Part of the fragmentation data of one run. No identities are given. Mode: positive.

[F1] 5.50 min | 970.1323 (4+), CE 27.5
S (above 50% of base peak):
309.2796
M (10-50%):
310.2833
W (below 10%):
283.1761; 327.2058; 415.2528; 1300.2566; 1762.3375; 1801.8667; 2803.9465; 3138.8997

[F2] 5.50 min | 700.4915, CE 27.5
S (above 50% of base peak):
341.3057
M (10-50%):
62.0604; 91.9533; 115.9499; 219.1749; 290.7239; 373.2778; 374.6819; 667.1647
W (below 10%):
67.9514

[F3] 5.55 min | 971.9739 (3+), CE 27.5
S (above 50% of base peak):
309.2794
M (10-50%):
200.7554; 227.9457; 227.9697; 307.2632; 310.2822; 330.8434; 1342.0132

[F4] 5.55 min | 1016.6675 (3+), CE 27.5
S (above 50% of base peak):
309.2795
M (10-50%):
307.2650; 310.2847; 395.1316; 558.3483; 563.7296; 563.8198; 685.1498; 1791.7188; 2568.5903

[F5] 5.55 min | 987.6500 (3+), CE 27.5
S (above 50% of base peak):
309.2798
M (10-50%):
290.8899; 307.2655; 310.2831; 596.7261; 718.5783; 726.6382; 1379.2511; 1773.1730
W (below 10%):
240.1361

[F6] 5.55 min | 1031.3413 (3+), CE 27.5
S (above 50% of base peak):
309.2794
M (10-50%):
241.4968; 278.1191; 279.7240; 289.1121; 298.4426; 307.2624; 307.7335; 434.2444; 462.9028

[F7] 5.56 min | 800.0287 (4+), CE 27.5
S (above 50% of base peak):
309.2791
M (10-50%):
307.2661; 310.2844; 3030.4077
W (below 10%):
508.4820; 520.1573; 587.2042; 687.3329; 727.2786

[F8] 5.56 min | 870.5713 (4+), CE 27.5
S (above 50% of base peak):
309.2790
M (10-50%):
283.2628; 309.2442; 310.2837; 764.1206; 1712.9664
W (below 10%):
443.9013; 504.5870; 540.2780; 594.8745

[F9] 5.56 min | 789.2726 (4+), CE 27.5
S (above 50% of base peak):
309.2794
M (10-50%):
307.2642; 310.2827
W (below 10%):
364.2970; 494.0971; 536.0159; 995.8820; 1028.0833; 1213.8693; 2245.2734

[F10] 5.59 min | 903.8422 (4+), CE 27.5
S (above 50% of base peak):
309.2796
M (10-50%):
310.2833; 2691.7034; 3217.1084
W (below 10%):
619.9664; 749.4479; 1362.8807; 2122.7058; 2147.7776; 2556.2427

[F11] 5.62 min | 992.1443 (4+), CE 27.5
S (above 50% of base peak):
309.2791
M (10-50%):
310.2838
W (below 10%):
327.2048; 398.5134; 674.6442; 708.2964; 1448.6265; 1594.0093; 2445.2966; 3139.3552

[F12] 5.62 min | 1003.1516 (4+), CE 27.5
S (above 50% of base peak):
309.2794
M (10-50%):
310.2817
W (below 10%):
283.1753; 376.9420; 389.7430; 450.1809; 473.5612; 590.4683; 772.7536; 2901.5430

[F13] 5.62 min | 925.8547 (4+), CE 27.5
S (above 50% of base peak):
309.2793
M (10-50%):
310.2817; 337.2740
W (below 10%):
327.2020; 371.2282; 621.0662; 635.6415; 2364.2678; 2826.0642; 3341.8152

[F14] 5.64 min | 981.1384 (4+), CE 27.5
S (above 50% of base peak):
309.2793
M (10-50%):
310.2830
W (below 10%):
283.1759; 327.2049; 371.2301; 415.2549; 427.1049; 1039.7836; 1698.3672; 3862.1099

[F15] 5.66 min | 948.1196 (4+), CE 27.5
S (above 50% of base peak):
309.2794
M (10-50%):
310.2836
W (below 10%):
283.1757; 309.2448; 327.2040; 371.2288; 1014.9943; 1051.2012; 1598.7615; 2492.7444

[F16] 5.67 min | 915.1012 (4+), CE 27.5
S (above 50% of base peak):
309.2800
M (10-50%):
310.2830
W (below 10%):
283.1745; 283.2657; 307.2617; 327.2046; 562.4673; 1416.7445; 1700.1853; 1945.6298

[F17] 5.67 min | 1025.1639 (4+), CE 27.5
S (above 50% of base peak):
309.2800
M (10-50%):
310.2822; 533.3696; 618.4146; 658.1414; 840.4495; 1136.0323; 1631.8789; 2320.3545; 2454.2341

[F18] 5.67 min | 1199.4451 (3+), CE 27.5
S (above 50% of base peak):
309.2804
M (10-50%):
260.3438; 508.4896; 924.0015; 1068.8163; 2604.4688

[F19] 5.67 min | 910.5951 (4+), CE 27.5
S (above 50% of base peak):
309.2798
M (10-50%):
310.2828; 788.1990; 817.8333; 2149.9338
W (below 10%):
260.5560; 299.7364; 402.3140; 486.6416

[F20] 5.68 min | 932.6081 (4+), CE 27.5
S (above 50% of base peak):
309.2794
M (10-50%):
310.2845; 473.8169; 506.4777; 621.6892; 858.2904; 1547.8424; 1628.8552; 1746.9176; 3385.5532

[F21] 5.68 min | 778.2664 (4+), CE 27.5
S (above 50% of base peak):
309.2797
M (10-50%):
310.2823; 652.3907; 2484.2449
W (below 10%):
229.7249; 430.2766; 548.6094; 812.2926

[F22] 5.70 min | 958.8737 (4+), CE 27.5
S (above 50% of base peak):
309.2794
M (10-50%):
310.2836
W (below 10%):
283.1753; 459.2810; 1102.0671; 1903.6265; 2199.1375; 2492.6750; 2687.9775; 3321.8552

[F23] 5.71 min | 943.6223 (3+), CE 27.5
S (above 50% of base peak):
309.2793
M (10-50%):
310.2819
W (below 10%):
283.1773; 589.5496; 651.6902; 919.5475; 1132.0873; 2500.1814

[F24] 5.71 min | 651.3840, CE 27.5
S (above 50% of base peak):
651.3867
M (10-50%):
91.9512
W (below 10%):
62.9822; 104.9933; 116.9924; 132.9879; 221.0058; 223.0195; 475.3583; 618.9128

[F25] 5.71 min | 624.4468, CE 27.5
S (above 50% of base peak):
91.9512; 165.0919
M (10-50%):
50.9253; 103.1350; 138.8683; 192.1940; 441.1144; 589.0187

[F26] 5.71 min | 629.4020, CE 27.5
S (above 50% of base peak):
91.9525; 199.0217
M (10-50%):
61.0871; 62.9109; 67.0040; 212.9352; 585.0868

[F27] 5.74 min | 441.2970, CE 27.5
S (above 50% of base peak):
441.2983
M (10-50%):
91.9494
W (below 10%):
91.9547; 107.0978; 153.9910; 315.1595; 332.7132

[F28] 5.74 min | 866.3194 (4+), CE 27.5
S (above 50% of base peak):
309.2797
M (10-50%):
310.2840; 798.4718
W (below 10%):
240.1579; 331.4718; 508.0787; 808.0012; 1490.9320; 3417.7397

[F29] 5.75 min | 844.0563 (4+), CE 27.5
S (above 50% of base peak):
309.2794
M (10-50%):
310.2820; 661.4851; 785.4800
W (below 10%):
334.2109; 508.4221; 580.3751; 616.9764; 653.2905; 918.0850

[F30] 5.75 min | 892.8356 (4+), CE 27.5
S (above 50% of base peak):
309.2796
M (10-50%):
310.2822; 1616.6810; 2767.1248
W (below 10%):
405.2963; 433.4326; 463.8823; 511.8896; 645.0995; 885.0688

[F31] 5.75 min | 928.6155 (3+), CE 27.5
S (above 50% of base peak):
309.2797
M (10-50%):
307.2683; 310.2836; 339.1775; 469.6743; 859.4179; 879.9888; 1179.2090; 1458.5942

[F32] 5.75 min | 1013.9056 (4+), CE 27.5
S (above 50% of base peak):
309.2794
M (10-50%):
310.2844; 511.8023; 571.4888; 1015.4849; 1287.2971; 1620.1338; 1765.2216

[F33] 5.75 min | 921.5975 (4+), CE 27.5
S (above 50% of base peak):
309.2798
M (10-50%):
310.2834; 557.2831; 837.5302; 1335.5135; 1597.3397; 1757.6281; 2100.7383
W (below 10%):
399.3413; 453.9036

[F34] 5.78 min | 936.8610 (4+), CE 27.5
S (above 50% of base peak):
309.2794
M (10-50%):
310.2839
W (below 10%):
327.2049; 342.9669; 452.0382; 783.5126; 802.9545; 2416.2180; 3273.0046

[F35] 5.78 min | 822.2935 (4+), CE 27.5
S (above 50% of base peak):
309.2796
M (10-50%):
310.2820; 763.4856
W (below 10%):
639.4924; 1281.4308; 1349.3326; 1450.6829; 1605.0652; 1745.7694; 2493.1765

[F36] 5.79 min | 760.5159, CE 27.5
S (above 50% of base peak):
148.0043
M (10-50%):
184.0740; 502.2614
W (below 10%):
89.0601; 106.9263; 394.2762; 395.2573; 484.2559; 520.2736; 722.8547

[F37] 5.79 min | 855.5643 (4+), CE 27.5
S (above 50% of base peak):
309.2796
M (10-50%):
310.2833; 651.3906
W (below 10%):
305.5317; 307.6552; 469.2060; 552.3976; 740.9879; 1355.6146; 2723.7861

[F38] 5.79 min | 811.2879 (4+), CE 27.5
S (above 50% of base peak):
309.2788
M (10-50%):
310.2823
W (below 10%):
439.5890; 446.3631; 1092.4960; 1157.2146; 1269.1268; 1694.6721; 2537.9072; 2694.8892

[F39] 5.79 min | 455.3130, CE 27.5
S (above 50% of base peak):
91.9508; 455.3142
M (10-50%):
62.2243; 64.3964; 72.6271; 73.5796; 86.4906; 103.5619; 164.5947; 267.6259

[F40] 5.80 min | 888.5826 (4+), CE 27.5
S (above 50% of base peak):
309.2792
M (10-50%):
310.2832; 1712.2607; 3255.0083
W (below 10%):
270.9330; 371.7799; 413.3112; 415.1918; 590.0593; 2422.2488

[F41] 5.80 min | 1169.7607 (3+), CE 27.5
S (above 50% of base peak):
309.2788
M (10-50%):
325.0013; 473.9244; 1282.5732; 1512.1471; 2160.2446; 2740.6694; 3234.0459

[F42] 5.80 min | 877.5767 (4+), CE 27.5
S (above 50% of base peak):
309.2794
M (10-50%):
310.2824
W (below 10%):
1124.4336; 1346.0077; 1619.3860; 2184.6846; 3441.0193

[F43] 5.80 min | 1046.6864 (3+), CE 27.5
S (above 50% of base peak):
309.2794
M (10-50%):
310.2853; 317.5546; 330.7763; 508.3993; 528.1678; 684.2607; 820.2565; 912.8902; 1796.7939

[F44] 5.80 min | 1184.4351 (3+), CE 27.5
S (above 50% of base peak):
309.2796
M (10-50%):
335.7855; 426.4312; 583.5471; 585.6266; 1522.5073; 2795.7122

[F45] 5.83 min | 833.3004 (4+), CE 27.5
S (above 50% of base peak):
309.2795
M (10-50%):
310.2841
W (below 10%):
247.9297; 327.2028; 765.4652

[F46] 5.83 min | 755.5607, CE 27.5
S (above 50% of base peak):
91.9476; 91.9537
M (10-50%):
87.0445; 89.0601; 98.9866; 133.0868; 210.0421; 309.2808; 311.3863

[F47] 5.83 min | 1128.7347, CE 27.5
S (above 50% of base peak):
91.9503
M (10-50%):
210.1364; 235.1535; 508.2639; 508.3385; 514.2430; 603.8132; 609.2708; 650.6191; 1069.2229

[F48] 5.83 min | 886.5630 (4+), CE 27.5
S (above 50% of base peak):
309.2794
M (10-50%):
283.2617; 310.2842; 375.8341; 417.1811; 448.1329; 488.6062; 2726.5706; 3074.3423

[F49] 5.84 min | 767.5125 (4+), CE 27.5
S (above 50% of base peak):
309.2794
M (10-50%):
310.2830; 2993.5322
W (below 10%):
264.9652; 634.1405; 640.9071; 686.2561; 1956.2400

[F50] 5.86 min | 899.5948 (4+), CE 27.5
S (above 50% of base peak):
309.2799
M (10-50%):
310.2836
W (below 10%):
367.6088; 496.9037; 878.6840; 2958.5227

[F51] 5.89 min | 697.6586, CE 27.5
S (above 50% of base peak):
360.3243
W (below 10%):
86.9843; 89.0602; 91.9537; 304.1744; 360.3672

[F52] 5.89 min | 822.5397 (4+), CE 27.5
S (above 50% of base peak):
309.2795
M (10-50%):
310.2827
W (below 10%):
281.0592; 285.1577; 353.3118; 508.3154; 1070.0167

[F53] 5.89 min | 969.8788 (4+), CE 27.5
S (above 50% of base peak):
309.2802
M (10-50%):
283.2661; 310.2830; 311.2903; 532.5851; 879.3308; 1290.3154; 1524.2172; 2153.3711; 2934.1392

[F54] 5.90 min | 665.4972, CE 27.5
S (above 50% of base peak):
665.4965
M (10-50%):
91.9526; 409.2554
W (below 10%):
234.7563; 390.2589; 508.1940; 508.3968; 622.2108; 622.3240

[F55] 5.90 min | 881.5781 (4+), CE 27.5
S (above 50% of base peak):
309.2793
M (10-50%):
328.7003; 349.1098; 377.0098; 644.4885; 1848.4563
W (below 10%):
295.9236; 483.3410

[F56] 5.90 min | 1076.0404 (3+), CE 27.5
S (above 50% of base peak):
309.2798
M (10-50%):
312.7250; 453.0322; 460.7647; 628.4051; 693.4883; 806.3726; 929.4321; 1102.5408; 2751.2134

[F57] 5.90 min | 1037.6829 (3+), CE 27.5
S (above 50% of base peak):
283.2627; 309.2799
M (10-50%):
256.4002; 283.1085; 303.1149; 360.3232; 361.3273; 495.9317; 1388.8105; 1775.8577

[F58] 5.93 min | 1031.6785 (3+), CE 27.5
S (above 50% of base peak):
309.2796
M (10-50%):
310.2839; 731.6327; 2085.8789; 2404.0432
W (below 10%):
362.8944; 431.5034; 464.5712

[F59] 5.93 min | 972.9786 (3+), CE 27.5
S (above 50% of base peak):
309.2797
M (10-50%):
310.2836
W (below 10%):
285.8156; 409.6991; 420.5418; 1049.1356; 1463.7609

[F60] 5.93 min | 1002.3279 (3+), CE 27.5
S (above 50% of base peak):
309.2792
M (10-50%):
310.2835
W (below 10%):
507.9781; 620.2050; 1999.3828; 2303.0867

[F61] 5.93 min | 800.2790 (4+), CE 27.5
S (above 50% of base peak):
309.2793
M (10-50%):
310.2834; 782.5748
W (below 10%):
396.3943; 414.8592; 761.0275; 876.7117; 2356.8491

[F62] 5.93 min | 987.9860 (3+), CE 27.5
S (above 50% of base peak):
309.2794
M (10-50%):
310.2822
W (below 10%):
335.0335; 335.0750; 476.5683; 503.5382; 854.2797; 1114.5028; 2178.1008; 2356.4536

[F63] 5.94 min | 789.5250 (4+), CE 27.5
S (above 50% of base peak):
309.2794
M (10-50%):
310.2831
W (below 10%):
216.8991; 462.5771; 497.9269; 676.6041; 2313.4731

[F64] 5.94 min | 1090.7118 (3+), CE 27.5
S (above 50% of base peak):
309.2797
M (10-50%):
302.6270; 515.8583; 1309.0906; 1533.3516

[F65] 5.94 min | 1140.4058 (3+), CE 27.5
S (above 50% of base peak):
309.2802; 508.5148; 1289.0776; 1438.7590; 1785.5284
M (10-50%):
317.8141; 340.0850

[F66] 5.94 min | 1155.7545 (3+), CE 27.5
S (above 50% of base peak):
309.2798
M (10-50%):
247.9042; 277.9910; 305.2852; 310.2862; 482.5431; 657.9851; 1715.9329

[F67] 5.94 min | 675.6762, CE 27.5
S (above 50% of base peak):
91.9507; 184.0745; 315.0521; 338.3426
M (10-50%):
97.1019; 137.0577; 138.1636; 154.1841; 250.7268; 460.2689

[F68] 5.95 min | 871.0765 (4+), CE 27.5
S (above 50% of base peak):
309.2791
M (10-50%):
310.2826; 818.1655; 1598.1719; 1997.8243; 2803.2898; 3316.9351
W (below 10%):
505.4795; 690.3994

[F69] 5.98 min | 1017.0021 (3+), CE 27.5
S (above 50% of base peak):
309.2791
M (10-50%):
310.2841; 2379.2551
W (below 10%):
442.9304; 655.1418; 787.9653; 988.7382; 1104.6262; 1424.5621; 1468.4817

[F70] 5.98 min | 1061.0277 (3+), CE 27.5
S (above 50% of base peak):
309.2794
M (10-50%):
310.2844; 508.2899
W (below 10%):
270.1814; 323.2749; 1578.8730

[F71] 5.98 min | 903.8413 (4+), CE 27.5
S (above 50% of base peak):
309.2794
M (10-50%):
310.2834; 377.2265; 514.4191; 843.9310; 1279.9264; 1997.1917; 2121.2986

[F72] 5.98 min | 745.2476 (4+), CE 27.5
S (above 50% of base peak):
309.2804
M (10-50%):
310.2815; 342.5344; 386.0706; 468.4014; 601.5538

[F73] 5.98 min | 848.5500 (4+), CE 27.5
S (above 50% of base peak):
309.2797
M (10-50%):
290.8874; 310.2862; 337.9031; 459.0282; 538.2646; 1777.2772

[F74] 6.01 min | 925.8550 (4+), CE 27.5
S (above 50% of base peak):
309.2795
M (10-50%):
262.1362; 302.9057; 310.2845; 506.0759; 529.5406; 938.3678; 2232.2019
W (below 10%):
259.9008

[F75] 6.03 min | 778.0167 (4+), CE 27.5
S (above 50% of base peak):
309.2798
M (10-50%):
310.2830; 2857.7283
W (below 10%):
242.0785; 380.1909; 552.1934; 920.1960; 1045.2219; 2069.3228; 2119.3606

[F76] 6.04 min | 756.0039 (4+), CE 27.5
S (above 50% of base peak):
309.2798
M (10-50%):
244.6498; 327.6632; 470.8763; 517.1874; 672.7612; 1389.9596; 1702.5071; 2114.9241; 2172.8794

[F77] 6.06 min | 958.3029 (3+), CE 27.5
S (above 50% of base peak):
309.2796
M (10-50%):
310.2829
W (below 10%):
205.9899; 207.3799; 280.4032; 307.2656; 353.3055; 375.2049; 1028.2146; 1369.4836

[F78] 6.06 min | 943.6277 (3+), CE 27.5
S (above 50% of base peak):
309.2798
M (10-50%):
310.2834
W (below 10%):
248.6204; 307.2647; 328.8426; 353.3042; 456.6223; 737.7734; 794.4083; 1468.2834

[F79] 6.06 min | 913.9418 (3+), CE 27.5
S (above 50% of base peak):
309.2796
M (10-50%):
310.2842
W (below 10%):
198.0228; 213.2656; 242.7033; 282.4263; 307.2632; 477.2592; 503.4703; 539.5063

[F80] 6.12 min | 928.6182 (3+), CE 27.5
S (above 50% of base peak):
309.2798
M (10-50%):
507.9196; 838.2806; 1833.5581; 1988.4207
W (below 10%):
258.2559; 276.1576; 307.2648; 332.0280; 380.9443

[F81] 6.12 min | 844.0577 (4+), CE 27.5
S (above 50% of base peak):
309.2798
M (10-50%):
310.2829; 661.4837; 785.4785
W (below 10%):
327.4617; 354.3754; 388.0175; 612.1458; 619.7907; 1800.3508

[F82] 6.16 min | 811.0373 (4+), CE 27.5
S (above 50% of base peak):
309.2795
M (10-50%):
310.2842
W (below 10%):
265.2571; 309.3095; 448.5933; 457.8337; 707.2979; 758.8839; 911.2010; 2913.2566

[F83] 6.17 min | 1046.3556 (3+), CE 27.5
S (above 50% of base peak):
309.2800
M (10-50%):
310.2840; 1631.2759; 2819.9805
W (below 10%):
226.3415; 399.7580; 603.9368; 971.5876

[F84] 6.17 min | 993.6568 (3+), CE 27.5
S (above 50% of base peak):
283.2631; 309.2794
M (10-50%):
318.2350; 341.5431; 358.6727; 416.2742; 516.8394; 840.4742; 1057.7583; 1903.1530

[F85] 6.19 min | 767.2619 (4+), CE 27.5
S (above 50% of base peak):
309.2802
M (10-50%):
310.2840; 459.6637; 508.0658; 671.3969; 681.1411; 1596.4578; 1642.1353; 2025.8372; 2195.2690

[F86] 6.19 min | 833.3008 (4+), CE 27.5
S (above 50% of base peak):
309.2788
M (10-50%):
284.3455; 358.5594; 401.4626; 634.0240; 672.8482; 937.0334; 1227.8807; 2189.5037; 3105.1067

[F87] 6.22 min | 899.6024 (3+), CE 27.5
S (above 50% of base peak):
309.2807
M (10-50%):
310.2845; 383.9316; 411.3551; 865.9940; 1243.2772; 1680.7111; 1723.0165; 1922.6311
W (below 10%):
401.5200

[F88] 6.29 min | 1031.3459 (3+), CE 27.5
S (above 50% of base peak):
309.2797
M (10-50%):
310.2840; 1121.6901
W (below 10%):
291.1335; 445.0474; 626.0101; 766.2322; 909.3654; 984.1201; 1551.9019

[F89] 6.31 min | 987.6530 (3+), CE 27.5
S (above 50% of base peak):
309.2795
M (10-50%):
310.2844
W (below 10%):
221.1398; 268.7090; 527.3882; 769.1710; 1239.0557; 1285.5325; 1475.3519; 1813.1754

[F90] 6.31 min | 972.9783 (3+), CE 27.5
S (above 50% of base peak):
309.2799
M (10-50%):
310.2832
W (below 10%):
509.5730; 817.3199; 1113.2469; 1505.1857; 1753.3992; 2319.2026; 2689.4717; 2774.9346

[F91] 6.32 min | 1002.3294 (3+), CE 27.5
S (above 50% of base peak):
309.2795
M (10-50%):
310.2830
W (below 10%):
223.7661; 414.5176; 459.2830; 1163.4595; 1468.4803; 2105.9553

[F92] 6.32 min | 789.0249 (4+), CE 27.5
S (above 50% of base peak):
309.2794
M (10-50%):
310.2825; 444.1196; 570.3364; 765.2078; 1274.0779
W (below 10%):
277.2155; 287.1920

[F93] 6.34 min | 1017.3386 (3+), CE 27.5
S (above 50% of base peak):
309.2796
M (10-50%):
310.2840
W (below 10%):
356.2882; 417.4355; 480.1126; 530.7051; 544.4109; 575.9478; 844.0002; 2756.8511

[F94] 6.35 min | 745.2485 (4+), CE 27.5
S (above 50% of base peak):
309.2804
M (10-50%):
242.5010; 310.2805; 339.8314; 396.1581; 474.4054; 588.2468; 1355.0066

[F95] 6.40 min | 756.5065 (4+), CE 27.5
S (above 50% of base peak):
309.2783
M (10-50%):
310.2827; 741.1074; 2085.5193

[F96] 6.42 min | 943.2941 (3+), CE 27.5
S (above 50% of base peak):
309.2801
M (10-50%):
310.2834
W (below 10%):
234.4525; 1127.3663; 1499.2344; 1896.5052

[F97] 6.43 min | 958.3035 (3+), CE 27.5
S (above 50% of base peak):
309.2797
M (10-50%):
310.2822
W (below 10%):
203.5352; 237.8963; 287.5666; 330.9589; 331.1888; 415.2551; 498.9387; 2188.9448

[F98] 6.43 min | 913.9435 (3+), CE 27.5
S (above 50% of base peak):
309.2798
M (10-50%):
310.2831
W (below 10%):
339.3978; 426.0748; 509.7041; 568.9818; 732.9122; 1864.9412; 2349.0752

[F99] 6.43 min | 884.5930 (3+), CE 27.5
S (above 50% of base peak):
309.2800
M (10-50%):
875.6820; 1096.1443; 1134.1156; 1770.6605
W (below 10%):
237.0590; 278.3827; 324.4886; 537.2022

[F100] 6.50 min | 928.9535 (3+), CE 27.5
S (above 50% of base peak):
309.2797
M (10-50%):
310.2835
W (below 10%):
239.1507; 340.2936; 411.8875; 437.5460; 794.6459; 841.0993; 872.6635; 1461.1143

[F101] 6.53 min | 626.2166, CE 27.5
S (above 50% of base peak):
59.0211; 91.9493; 153.9619; 308.7300; 487.7760; 616.3526

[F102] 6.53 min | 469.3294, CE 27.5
S (above 50% of base peak):
91.9533; 469.3281
M (10-50%):
111.9632; 323.2930

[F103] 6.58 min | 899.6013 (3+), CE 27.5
S (above 50% of base peak):
309.2800
M (10-50%):
310.2828
W (below 10%):
194.7771; 232.0507; 332.6146; 348.1451; 477.7841; 833.6383; 924.8610; 1141.2081

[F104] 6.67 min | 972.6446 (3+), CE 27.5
S (above 50% of base peak):
309.2805
M (10-50%):
273.1960; 289.5760; 310.2829; 312.1386; 315.3739; 379.9589; 541.7679; 623.5475; 1331.8359

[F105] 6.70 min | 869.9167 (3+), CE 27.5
S (above 50% of base peak):
309.2791
M (10-50%):
304.1853; 310.2828; 342.5676; 500.4721; 588.5295; 978.7170
W (below 10%):
224.0011

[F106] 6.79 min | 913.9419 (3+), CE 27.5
S (above 50% of base peak):
309.2800
M (10-50%):
310.2821; 327.6660; 861.4860; 1284.9219
W (below 10%):
213.7448; 243.9115; 306.9491; 364.6033; 509.7357

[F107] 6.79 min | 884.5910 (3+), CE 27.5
S (above 50% of base peak):
309.2802
M (10-50%):
310.2819; 533.1681; 1448.0540; 1610.8905; 1810.1954; 1985.8906; 2567.9146
W (below 10%):
309.9286; 447.5114

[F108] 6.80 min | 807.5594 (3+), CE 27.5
S (above 50% of base peak):
184.0741
M (10-50%):
185.0765; 309.2792; 310.2835; 680.4682; 1379.8956
W (below 10%):
353.3122; 443.3467; 678.0795; 1015.1426

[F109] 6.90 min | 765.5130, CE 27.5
S (above 50% of base peak):
514.4608; 638.4538
M (10-50%):
86.0965; 91.9505; 146.9821; 697.5232
W (below 10%):
119.8848; 184.0742; 265.0239; 524.1403

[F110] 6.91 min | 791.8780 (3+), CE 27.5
S (above 50% of base peak):
309.2793
M (10-50%):
184.0736; 310.2831
W (below 10%):
177.1126; 391.6483; 397.7940; 426.8141; 478.5845; 513.3300; 733.4235

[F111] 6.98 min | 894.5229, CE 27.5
S (above 50% of base peak):
643.4724
M (10-50%):
86.0970; 91.9498; 146.9828; 184.0749; 435.3378; 767.4637; 826.5441; 869.0792
W (below 10%):
236.9828

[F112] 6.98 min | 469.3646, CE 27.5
S (above 50% of base peak):
469.3683
M (10-50%):
91.9521; 98.9308; 160.8046; 408.0296; 410.9355
W (below 10%):
53.9207; 105.9279

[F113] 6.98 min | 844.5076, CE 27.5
S (above 50% of base peak):
91.9498; 146.9825; 593.4587
M (10-50%):
86.0967; 184.0737; 206.9936; 362.1266; 633.0091; 661.4830; 717.4462

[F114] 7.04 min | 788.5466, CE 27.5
S (above 50% of base peak):
148.0045
M (10-50%):
91.9527; 171.8127; 184.0751; 202.0022; 450.7190; 502.2588; 648.0118
W (below 10%):
157.9766; 185.2143

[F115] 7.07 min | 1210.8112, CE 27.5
S (above 50% of base peak):
259.1701
M (10-50%):
91.9501
W (below 10%):
203.1075; 219.1751; 259.1978; 415.1780; 471.2414; 517.3832; 527.2998; 563.2298

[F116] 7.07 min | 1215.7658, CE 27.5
S (above 50% of base peak):
1215.7725
M (10-50%):
91.9507
W (below 10%):
135.0860; 194.7843; 366.7063; 447.4398; 742.4365; 772.0975; 907.3956; 937.5776

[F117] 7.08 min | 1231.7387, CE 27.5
S (above 50% of base peak):
1231.7552
M (10-50%):
91.9531; 104.0496; 777.8522; 796.7310

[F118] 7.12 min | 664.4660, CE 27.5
S (above 50% of base peak):
540.4760
M (10-50%):
67.9027; 91.9491; 146.9824; 159.0277; 187.8170; 300.8512; 446.9550; 529.7354; 664.4626

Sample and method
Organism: Mus musculus
Mass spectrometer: Thermo Q Exactive Orbitrap
Sample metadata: medium: high-fat diet; material: blood plasma; treatment: dimethyl fumarate; sample source: Plasma; chromatography: Reversed phase; Thermo Acclaim C30 (150 x 2.1mm,3um); diet: HFD
Title: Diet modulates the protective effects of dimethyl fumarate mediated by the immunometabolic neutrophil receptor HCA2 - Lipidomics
